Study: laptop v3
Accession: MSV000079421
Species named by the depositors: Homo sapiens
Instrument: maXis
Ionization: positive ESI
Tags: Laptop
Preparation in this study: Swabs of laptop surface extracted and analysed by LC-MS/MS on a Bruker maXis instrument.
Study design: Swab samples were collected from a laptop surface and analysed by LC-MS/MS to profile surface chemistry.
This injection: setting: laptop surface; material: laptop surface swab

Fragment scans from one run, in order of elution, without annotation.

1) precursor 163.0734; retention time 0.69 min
(59.9403 10)
(90.0252 15)
(93.0672 10)
(98.9683 10)
(102.0469 14)
(103.0538 81)
(105.0712 11)
(120.0799 100)
(123.0815 12)
(128.9923 10)

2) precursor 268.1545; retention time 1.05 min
(149.0435 44)
(157.0830 100)
(169.0872 62)
(178.0997 53)
(184.9929 45)
(210.1540 47)
(227.0794 45)
(230.0404 57)
(239.0416 53)
(249.1415 56)

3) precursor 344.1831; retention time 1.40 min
(105.0315 55)
(133.0825 13)
(152.0562 13)
(153.0563 14)
(154.0685 15)
(157.0868 13)
(169.0623 13)
(176.0885 14)
(183.0995 100)
(235.0951 13)

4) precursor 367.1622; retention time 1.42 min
(132.0752 9)
(157.0845 9)
(181.0834 9)
(183.0997 100)
(184.1055 18)
(207.0725 9)
(209.0786 27)
(220.0837 9)
(229.1185 17)
(365.1348 73)

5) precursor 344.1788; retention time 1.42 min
(105.0354 7)
(141.0220 4)
(163.0754 10)
(183.0997 100)
(184.1045 14)
(184.1381 5)
(185.0771 11)
(197.1287 4)
(262.1147 4)
(286.1407 4)

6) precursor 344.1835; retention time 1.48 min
(73.9519 14)
(105.0341 34)
(125.0580 12)
(153.0559 18)
(163.0744 13)
(165.0895 13)
(182.8839 13)
(183.0987 100)
(184.1034 22)
(195.9409 13)

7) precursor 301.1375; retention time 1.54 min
(123.0442 11)
(125.1575 10)
(147.0459 10)
(181.0797 22)
(183.0965 100)
(184.1072 15)
(200.0822 11)
(202.8764 10)
(203.1002 10)
(219.9068 11)

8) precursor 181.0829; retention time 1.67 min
(91.0260 97)
(93.0231 79)
(97.0686 79)
(97.9715 87)
(113.9656 79)
(125.0549 87)
(130.9964 82)
(162.0777 95)
(171.0875 100)
(173.0489 90)

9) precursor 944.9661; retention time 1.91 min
(223.0909 100)
(268.1420 64)
(473.0890 64)
(491.0490 61)
(512.6563 61)
(529.0013 63)
(685.0229 64)
(685.4810 71)
(707.8009 77)
(754.9826 67)

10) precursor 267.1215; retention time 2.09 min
(134.1005 39)
(183.1044 52)
(208.9852 44)
(240.9543 40)
(249.1326 50)
(249.1779 41)
(251.0207 40)
(251.1467 39)
(265.1060 51)
(267.1191 100)

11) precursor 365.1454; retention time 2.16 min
(150.0304 56)
(165.0992 64)
(167.0654 100)
(183.0535 51)
(193.0958 51)
(215.1091 50)
(261.1101 53)
(279.0642 49)
(280.1216 50)
(304.0299 51)

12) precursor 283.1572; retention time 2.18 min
(107.1297 77)
(121.0714 77)
(140.0037 100)
(161.0946 95)
(161.1426 86)
(197.9894 77)
(221.0746 83)
(225.0434 75)
(226.1096 73)
(281.1775 73)

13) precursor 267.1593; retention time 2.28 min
(97.0646 61)
(107.0534 72)
(123.0395 63)
(157.0618 77)
(172.0719 67)
(190.0709 65)
(235.1010 65)
(249.1088 100)
(250.3122 65)
(254.1491 70)

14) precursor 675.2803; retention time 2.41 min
(181.0575 21)
(185.0909 19)
(193.0846 23)
(235.0936 45)
(245.0750 36)
(304.0970 16)
(304.6714 17)
(314.1341 27)
(332.1433 100)
(333.1480 24)

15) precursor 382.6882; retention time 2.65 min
(127.0869 28)
(167.0783 44)
(185.0912 27)
(196.0574 28)
(209.0792 30)
(213.0861 41)
(215.1394 100)
(244.1662 65)
(245.1670 27)
(259.0720 49)

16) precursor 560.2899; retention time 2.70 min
(140.0695 24)
(147.0687 22)
(158.1001 23)
(173.1246 24)
(203.1016 41)
(217.0858 22)
(217.1173 100)
(231.0971 68)
(299.1447 41)
(300.1464 24)

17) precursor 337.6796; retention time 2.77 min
(143.1196 26)
(147.0788 19)
(167.0671 13)
(168.0606 13)
(185.1118 13)
(233.1245 32)
(243.1229 13)
(244.1293 100)
(261.1171 15)
(321.1390 15)

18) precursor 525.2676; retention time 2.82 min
(244.1299 55)
(245.1321 19)
(265.1426 26)
(267.1206 20)
(267.1588 45)
(281.1371 40)
(282.1396 36)
(283.1530 100)
(284.1637 26)
(313.1638 19)

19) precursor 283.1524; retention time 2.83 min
(70.1013 13)
(70.9663 13)
(115.0560 14)
(123.0429 22)
(129.0687 14)
(155.0153 13)
(163.0369 21)
(265.1411 21)
(281.1330 39)
(283.1512 100)

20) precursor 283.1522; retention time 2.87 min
(94.0789 18)
(111.1112 15)
(118.0449 22)
(118.0729 16)
(119.0559 18)
(123.0433 22)
(167.0671 17)
(171.1186 17)
(265.1414 45)
(283.1534 100)

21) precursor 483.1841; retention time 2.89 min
(123.0396 18)
(124.9992 22)
(137.0598 29)
(193.0751 22)
(215.1392 19)
(281.1380 31)
(297.1256 23)
(297.1665 20)
(481.2602 60)
(483.1818 100)

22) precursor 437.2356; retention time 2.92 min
(123.0418 7)
(137.0573 10)
(139.0405 10)
(153.0631 7)
(189.1565 7)
(192.0251 8)
(229.0912 7)
(300.6829 7)
(402.1187 8)
(437.2370 100)

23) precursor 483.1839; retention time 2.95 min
(137.0594 14)
(205.0523 12)
(215.1438 14)
(225.1094 14)
(239.1238 15)
(240.1401 10)
(281.1357 20)
(283.1550 12)
(481.2592 26)
(483.1855 100)

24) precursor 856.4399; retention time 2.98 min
(155.0808 26)
(249.1108 31)
(256.1278 57)
(284.1239 100)
(369.2132 29)
(397.2068 51)
(398.2130 26)
(496.2761 42)
(643.3275 61)
(644.3346 26)

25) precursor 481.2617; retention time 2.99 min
(136.0742 7)
(137.0591 10)
(163.0763 7)
(170.0713 8)
(184.0722 9)
(265.0855 7)
(266.1397 8)
(267.1569 9)
(283.1565 10)
(481.2604 100)

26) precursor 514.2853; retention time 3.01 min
(159.0780 18)
(167.0712 10)
(181.0485 29)
(229.1543 77)
(230.1587 13)
(265.1414 14)
(267.1555 100)
(268.1650 31)
(271.1143 28)
(283.1459 13)

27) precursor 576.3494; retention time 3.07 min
(167.0708 100)
(173.0602 21)
(178.1329 19)
(181.0493 30)
(183.1487 16)
(211.1433 18)
(223.1566 21)
(249.1133 19)
(251.1505 16)
(417.1551 17)

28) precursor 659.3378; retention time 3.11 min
(153.0581 9)
(181.0508 12)
(217.1348 29)
(218.1440 10)
(245.1145 100)
(246.1172 13)
(353.1980 14)
(392.1798 8)
(489.2392 9)
(657.3299 11)

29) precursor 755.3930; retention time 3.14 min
(167.0781 21)
(184.1071 18)
(195.0760 19)
(212.1050 76)
(229.1557 100)
(300.1216 23)
(309.1439 28)
(440.2480 62)
(441.2542 30)
(510.2155 18)

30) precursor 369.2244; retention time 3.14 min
(135.0834 12)
(144.0630 13)
(186.9941 10)
(218.1295 11)
(236.1379 13)
(267.1551 10)
(349.2056 12)
(351.2174 26)
(367.2046 31)
(369.2232 100)

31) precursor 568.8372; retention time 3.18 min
(226.1182 24)
(230.1135 100)
(267.1553 36)
(307.1518 49)
(308.1554 20)
(309.1643 27)
(323.1459 30)
(325.1572 15)
(339.2029 24)
(468.2394 19)

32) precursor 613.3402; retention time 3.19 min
(167.0730 12)
(181.0507 43)
(182.0484 11)
(267.1591 13)
(351.2169 12)
(353.1986 22)
(355.2093 18)
(367.1748 14)
(369.2241 30)
(613.3403 100)

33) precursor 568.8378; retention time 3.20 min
(181.0474 16)
(213.0864 14)
(226.1177 29)
(230.1141 100)
(267.1570 30)
(307.1512 33)
(323.1477 27)
(325.1931 17)
(339.2014 11)
(468.2466 13)

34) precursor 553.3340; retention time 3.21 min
(181.0491 100)
(182.0502 15)
(199.0584 15)
(229.1541 51)
(267.1563 67)
(268.1609 14)
(307.1501 29)
(308.1524 16)
(309.1673 23)
(326.2053 47)

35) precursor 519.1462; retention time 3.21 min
(132.9471 19)
(165.0760 29)
(174.0889 19)
(175.0773 22)
(181.0485 100)
(217.0907 19)
(237.0064 21)
(249.1185 27)
(267.1604 50)
(519.1401 29)

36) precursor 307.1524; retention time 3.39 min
(76.0112 12)
(98.9744 17)
(105.0663 11)
(105.0815 11)
(147.0545 15)
(161.0972 12)
(168.0479 12)
(177.0505 12)
(289.1446 20)
(307.1501 100)

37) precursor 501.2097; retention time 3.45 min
(129.0714 19)
(155.0754 20)
(225.0911 26)
(252.1341 27)
(311.1263 20)
(311.1502 20)
(311.1873 19)
(315.0763 25)
(337.1724 19)
(501.2064 100)

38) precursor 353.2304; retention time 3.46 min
(105.0724 7)
(189.1292 8)
(223.1248 14)
(265.0965 7)
(335.1737 8)
(335.2199 31)
(336.2210 8)
(351.1767 34)
(351.2084 24)
(353.2289 100)

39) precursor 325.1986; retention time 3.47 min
(105.0681 10)
(110.9732 8)
(135.0818 6)
(159.0769 7)
(181.0480 14)
(182.0495 7)
(227.1123 6)
(285.0115 6)
(323.1794 8)
(325.1995 100)

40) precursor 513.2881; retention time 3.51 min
(120.0813 13)
(171.1490 26)
(181.0492 100)
(182.0541 66)
(183.0539 17)
(217.1334 15)
(245.1152 84)
(342.1835 26)
(427.2657 13)
(455.2614 21)

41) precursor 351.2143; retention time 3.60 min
(119.0885 6)
(141.0690 5)
(157.1017 5)
(205.1345 5)
(235.0908 11)
(251.1230 6)
(333.2067 11)
(349.1647 10)
(349.2028 7)
(351.2145 100)

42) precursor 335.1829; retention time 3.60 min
(94.0500 14)
(113.1008 14)
(144.0939 17)
(153.0901 15)
(181.0251 14)
(221.0816 15)
(229.0733 15)
(261.0970 14)
(276.1915 16)
(335.1828 100)

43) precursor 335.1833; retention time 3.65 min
(123.0449 13)
(126.1223 15)
(137.0609 15)
(149.0917 13)
(174.0522 16)
(195.1014 15)
(207.0896 14)
(211.1525 13)
(267.1237 13)
(335.1837 100)

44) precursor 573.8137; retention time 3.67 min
(171.1465 31)
(184.0702 39)
(209.1522 11)
(349.1608 11)
(365.1415 16)
(426.2186 14)
(474.7455 100)
(475.2444 44)
(475.7486 26)
(476.2531 12)

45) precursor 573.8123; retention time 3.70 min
(184.0745 80)
(277.1349 37)
(321.1759 39)
(347.1458 38)
(349.1718 59)
(349.1996 72)
(351.2144 35)
(474.7484 68)
(475.2495 100)
(570.3333 38)

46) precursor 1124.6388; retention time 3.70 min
(167.1171 46)
(315.1200 39)
(342.1756 53)
(455.2577 68)
(583.3221 59)
(781.4708 53)
(926.5025 79)
(927.4924 84)
(928.5156 45)
(1124.6263 100)

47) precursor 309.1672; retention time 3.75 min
(107.0886 22)
(115.0548 27)
(123.0111 18)
(130.0765 24)
(131.0531 17)
(158.1029 23)
(181.0575 17)
(262.0815 17)
(307.1876 18)
(309.1672 100)

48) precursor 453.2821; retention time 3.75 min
(204.0989 6)
(249.1051 6)
(249.1478 9)
(251.1264 7)
(337.1617 5)
(435.2666 14)
(436.2722 6)
(450.2405 6)
(451.2659 70)
(453.2823 100)

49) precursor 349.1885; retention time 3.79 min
(105.0715 63)
(153.0843 55)
(173.0639 79)
(177.1191 55)
(207.1007 57)
(235.0921 64)
(249.0942 82)
(249.1363 81)
(333.2029 54)
(347.1890 100)

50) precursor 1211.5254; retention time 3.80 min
(137.0588 3)
(167.0710 3)
(615.2407 94)
(616.2441 44)
(617.2563 100)
(618.2585 33)
(619.2576 6)

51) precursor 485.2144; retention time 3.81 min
(123.0440 32)
(165.0939 18)
(209.1117 22)
(267.1187 40)
(311.1257 22)
(317.0800 25)
(319.1386 18)
(440.2226 19)
(483.2796 35)
(485.2153 100)

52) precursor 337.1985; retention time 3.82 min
(94.0674 5)
(105.0696 5)
(123.0937 5)
(169.0622 5)
(172.0590 4)
(197.1006 5)
(199.1493 4)
(317.1773 5)
(335.1837 11)
(337.1985 100)

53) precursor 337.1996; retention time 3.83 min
(84.9006 4)
(123.0740 3)
(133.1031 5)
(167.0285 4)
(195.0943 4)
(219.0699 4)
(277.1846 4)
(279.0939 4)
(335.1805 11)
(337.1985 100)

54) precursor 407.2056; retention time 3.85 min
(117.0682 28)
(123.0464 33)
(165.1296 21)
(233.1135 34)
(251.1263 100)
(252.1251 30)
(293.1353 24)
(389.1894 41)
(405.1888 25)
(407.2027 84)

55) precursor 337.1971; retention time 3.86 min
(115.0536 11)
(133.1099 12)
(153.0169 11)
(163.1096 19)
(175.0777 12)
(185.1441 11)
(265.1318 11)
(269.2368 13)
(335.1819 61)
(337.1986 100)

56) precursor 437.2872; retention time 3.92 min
(123.0426 7)
(267.1529 7)
(295.1620 8)
(377.2343 12)
(393.2239 7)
(419.2701 13)
(420.2693 8)
(435.2368 43)
(435.3173 8)
(437.2843 100)

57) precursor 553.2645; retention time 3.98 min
(123.1157 7)
(140.0475 10)
(153.0573 8)
(181.0496 100)
(182.0525 11)
(184.0703 8)
(193.1589 6)
(291.1534 7)
(309.1694 6)
(551.3182 15)

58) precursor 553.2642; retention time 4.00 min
(140.0469 8)
(153.0571 10)
(175.1474 8)
(181.0497 100)
(182.0526 13)
(199.0606 11)
(325.2128 10)
(326.0862 9)
(551.3194 31)
(551.3922 10)

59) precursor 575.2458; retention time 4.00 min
(119.0848 41)
(121.0636 44)
(123.0758 40)
(137.0605 41)
(167.0705 39)
(277.1808 45)
(335.1839 98)
(349.1952 68)
(463.2638 100)
(575.2482 72)

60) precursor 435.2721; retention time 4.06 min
(121.0680 5)
(163.0778 5)
(177.0553 5)
(219.0982 4)
(233.1213 5)
(321.1691 4)
(417.2617 7)
(419.2774 6)
(433.2502 7)
(435.2702 100)

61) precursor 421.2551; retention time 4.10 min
(105.0681 11)
(128.0588 9)
(207.1006 8)
(307.1501 9)
(315.0803 13)
(335.1833 10)
(336.1835 12)
(403.2362 11)
(419.2323 42)
(421.2551 100)

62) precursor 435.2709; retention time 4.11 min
(111.0418 4)
(181.0489 5)
(251.1233 6)
(317.1749 5)
(335.1795 9)
(377.2266 6)
(417.2590 6)
(419.2838 4)
(433.2491 12)
(435.2701 100)

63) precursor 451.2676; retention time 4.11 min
(251.1251 23)
(309.1654 22)
(335.1818 70)
(336.1822 14)
(377.1928 13)
(393.2186 14)
(394.2321 13)
(433.2538 15)
(449.2511 47)
(451.2664 100)

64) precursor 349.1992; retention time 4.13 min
(105.0686 7)
(117.0724 7)
(151.1138 7)
(163.1088 9)
(167.0685 6)
(221.0637 6)
(251.1275 16)
(303.0940 6)
(347.1829 10)
(349.1967 100)

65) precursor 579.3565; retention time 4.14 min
(145.1028 12)
(167.0702 13)
(267.1517 14)
(337.2021 22)
(437.2561 15)
(463.2633 36)
(464.2693 14)
(561.3233 11)
(577.3362 58)
(579.3493 100)

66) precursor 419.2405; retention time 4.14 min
(167.0684 19)
(171.1006 22)
(213.1094 17)
(231.1243 21)
(245.1403 34)
(261.1160 17)
(286.1350 17)
(401.2210 17)
(417.2180 17)
(419.2390 100)

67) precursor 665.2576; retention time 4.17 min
(105.0687 10)
(123.0802 10)
(125.0608 9)
(163.0714 10)
(191.0669 10)
(305.1654 10)
(440.1325 9)
(663.3781 10)
(663.3986 16)
(665.2560 100)

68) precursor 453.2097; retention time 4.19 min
(185.1360 17)
(209.0789 15)
(231.1392 18)
(251.1303 27)
(267.1212 17)
(309.1665 17)
(335.1871 36)
(349.2059 15)
(451.2656 100)
(453.2076 32)

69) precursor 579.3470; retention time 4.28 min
(337.1902 12)
(379.2364 18)
(437.2502 16)
(463.2671 19)
(465.2738 12)
(481.2807 13)
(505.2712 12)
(521.3116 17)
(577.3373 48)
(579.3503 100)

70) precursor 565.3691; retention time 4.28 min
(165.0856 8)
(267.1573 10)
(363.1787 7)
(367.2155 7)
(447.2673 12)
(448.2688 13)
(505.3204 10)
(545.3473 7)
(563.3566 67)
(565.3698 100)

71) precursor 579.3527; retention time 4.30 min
(191.1093 14)
(267.1554 15)
(379.2080 16)
(437.2481 19)
(461.2734 14)
(463.2698 24)
(523.3224 19)
(563.3585 19)
(577.3354 58)
(579.3479 100)

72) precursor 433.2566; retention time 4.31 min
(123.0752 14)
(165.0915 13)
(181.0485 15)
(293.1370 24)
(321.1597 13)
(333.1630 20)
(377.2307 19)
(417.2444 15)
(431.2477 18)
(433.2548 100)

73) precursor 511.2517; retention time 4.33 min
(133.1056 13)
(145.1023 14)
(149.0601 14)
(157.1043 17)
(165.0863 13)
(193.1151 14)
(508.2919 14)
(509.2354 16)
(509.3026 22)
(511.2527 100)

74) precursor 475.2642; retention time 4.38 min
(103.0563 18)
(145.1018 16)
(147.1147 17)
(279.1419 15)
(291.2000 17)
(335.1846 16)
(417.2240 15)
(459.2667 14)
(473.2541 13)
(475.2696 100)

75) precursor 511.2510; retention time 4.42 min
(95.0934 21)
(107.0473 24)
(107.0844 22)
(135.0822 25)
(165.0928 24)
(183.1476 22)
(267.1205 52)
(323.1493 27)
(509.3015 30)
(511.2491 100)

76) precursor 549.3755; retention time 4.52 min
(184.0754 23)
(317.1710 9)
(333.1687 9)
(333.2036 8)
(335.1838 17)
(377.1966 8)
(417.2112 8)
(435.2325 9)
(547.3624 39)
(549.3726 100)

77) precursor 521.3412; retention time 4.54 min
(213.1680 7)
(249.1446 12)
(251.1706 8)
(333.1716 12)
(377.1977 7)
(461.2965 14)
(503.3272 8)
(518.2976 7)
(519.3273 81)
(521.3407 100)

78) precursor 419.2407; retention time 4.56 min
(181.0560 12)
(181.1013 17)
(227.1362 14)
(229.1412 11)
(277.1407 12)
(361.2389 19)
(401.2570 14)
(417.2187 26)
(417.2527 22)
(419.2435 100)

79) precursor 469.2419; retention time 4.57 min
(97.0995 19)
(107.0813 19)
(119.0473 15)
(121.0613 14)
(227.1301 15)
(236.1328 15)
(267.1561 16)
(283.0844 18)
(324.1526 15)
(469.2409 100)

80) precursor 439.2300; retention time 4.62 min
(105.0717 18)
(109.0999 20)
(127.0776 24)
(133.1010 23)
(151.1099 27)
(197.1425 16)
(229.1504 21)
(436.2774 47)
(437.2772 22)
(439.2295 100)

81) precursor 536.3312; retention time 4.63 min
(124.9994 43)
(184.0728 100)
(335.1809 37)
(393.2186 43)
(419.2378 45)
(477.2808 22)
(533.2985 22)
(533.3793 23)
(534.3758 21)
(536.3245 34)

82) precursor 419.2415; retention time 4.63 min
(109.1002 6)
(171.1098 8)
(227.1277 7)
(229.1404 8)
(233.1096 6)
(361.2411 7)
(401.2664 7)
(417.2241 11)
(417.2541 19)
(419.2403 100)

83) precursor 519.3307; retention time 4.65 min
(107.0864 7)
(249.1860 7)
(291.1968 8)
(335.1803 10)
(445.2564 16)
(459.2769 10)
(501.3055 13)
(503.3299 18)
(517.3032 22)
(519.3249 100)

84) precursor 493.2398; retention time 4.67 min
(105.0720 15)
(125.0982 15)
(147.1170 19)
(171.1003 17)
(249.1095 72)
(249.1397 16)
(305.1392 18)
(419.2849 17)
(491.2963 41)
(493.2361 100)

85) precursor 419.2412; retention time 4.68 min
(107.0858 21)
(109.0687 16)
(227.1258 24)
(245.1401 16)
(303.1569 21)
(361.2401 18)
(399.2391 22)
(417.2215 18)
(417.2632 30)
(419.2423 100)

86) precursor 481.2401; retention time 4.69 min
(93.0692 14)
(123.0899 15)
(147.1180 20)
(159.1153 16)
(291.1629 17)
(333.2116 18)
(359.2468 15)
(375.2559 14)
(479.2839 31)
(481.2412 100)

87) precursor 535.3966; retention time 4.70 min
(104.1032 16)
(184.0728 82)
(249.1449 17)
(335.1814 18)
(393.2303 33)
(419.2379 25)
(516.3026 14)
(533.3107 35)
(533.3799 35)
(535.3953 100)

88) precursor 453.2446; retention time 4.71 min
(119.0849 22)
(151.1114 19)
(161.0959 15)
(173.1004 16)
(196.1696 14)
(233.1523 15)
(293.1422 14)
(391.2481 17)
(451.2695 33)
(453.2444 100)

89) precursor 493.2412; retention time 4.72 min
(137.0590 7)
(161.1003 6)
(161.1326 7)
(209.1091 6)
(249.1062 13)
(417.2702 8)
(490.2989 10)
(491.2271 6)
(491.2961 19)
(493.2403 100)

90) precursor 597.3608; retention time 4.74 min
(125.0955 15)
(171.1103 15)
(211.0928 19)
(247.1266 18)
(335.1776 18)
(353.2292 31)
(379.2095 26)
(409.2548 31)
(595.3423 24)
(597.3546 100)

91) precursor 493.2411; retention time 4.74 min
(149.1307 11)
(151.0735 12)
(161.1300 12)
(175.1059 11)
(233.1287 11)
(251.1502 11)
(305.1408 15)
(490.2981 15)
(491.2829 41)
(493.2428 100)

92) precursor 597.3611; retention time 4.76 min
(135.0810 8)
(193.1255 8)
(265.1449 9)
(333.1993 9)
(353.2259 10)
(379.2084 14)
(380.2144 11)
(579.3461 8)
(595.3427 18)
(597.3567 100)

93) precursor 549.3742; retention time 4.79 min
(249.1173 5)
(335.2238 5)
(349.2078 5)
(433.2918 11)
(475.3000 5)
(490.3421 5)
(546.3482 5)
(547.3600 70)
(547.4343 6)
(549.3719 100)

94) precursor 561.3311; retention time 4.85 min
(125.0961 100)
(157.0837 53)
(171.1018 59)
(193.1221 69)
(213.1127 88)
(227.1273 94)
(355.2111 55)
(401.2195 97)
(421.2606 65)
(559.3218 83)

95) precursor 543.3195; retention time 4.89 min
(93.0693 50)
(227.1337 61)
(267.1588 58)
(293.2124 51)
(431.2805 100)
(489.3207 51)
(525.3109 73)
(527.3181 50)
(529.3561 74)
(541.3133 55)

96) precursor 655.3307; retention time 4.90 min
(145.1031 28)
(153.0871 18)
(166.0614 19)
(333.2103 19)
(363.2165 19)
(396.2317 18)
(405.2307 19)
(652.3788 28)
(653.3522 100)
(655.3297 77)

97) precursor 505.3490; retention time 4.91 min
(159.1213 16)
(231.1487 20)
(319.1869 25)
(333.1740 23)
(363.2089 26)
(485.3026 18)
(487.3293 23)
(503.2987 72)
(503.3279 64)
(505.3517 100)

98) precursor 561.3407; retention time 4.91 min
(213.1111 9)
(361.2400 8)
(363.2310 8)
(377.2345 13)
(387.2287 8)
(421.2586 15)
(447.2697 9)
(545.3347 9)
(559.3248 42)
(561.3371 100)

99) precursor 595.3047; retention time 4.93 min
(125.0987 40)
(179.0802 38)
(193.1190 43)
(235.1202 37)
(281.1385 37)
(351.1847 37)
(377.2012 44)
(379.2105 46)
(391.2097 39)
(593.3451 100)

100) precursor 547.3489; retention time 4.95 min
(145.1024 17)
(153.0902 17)
(161.1209 17)
(171.1045 24)
(293.2099 19)
(387.2357 24)
(433.2510 23)
(447.2665 20)
(459.3008 19)
(545.3420 100)
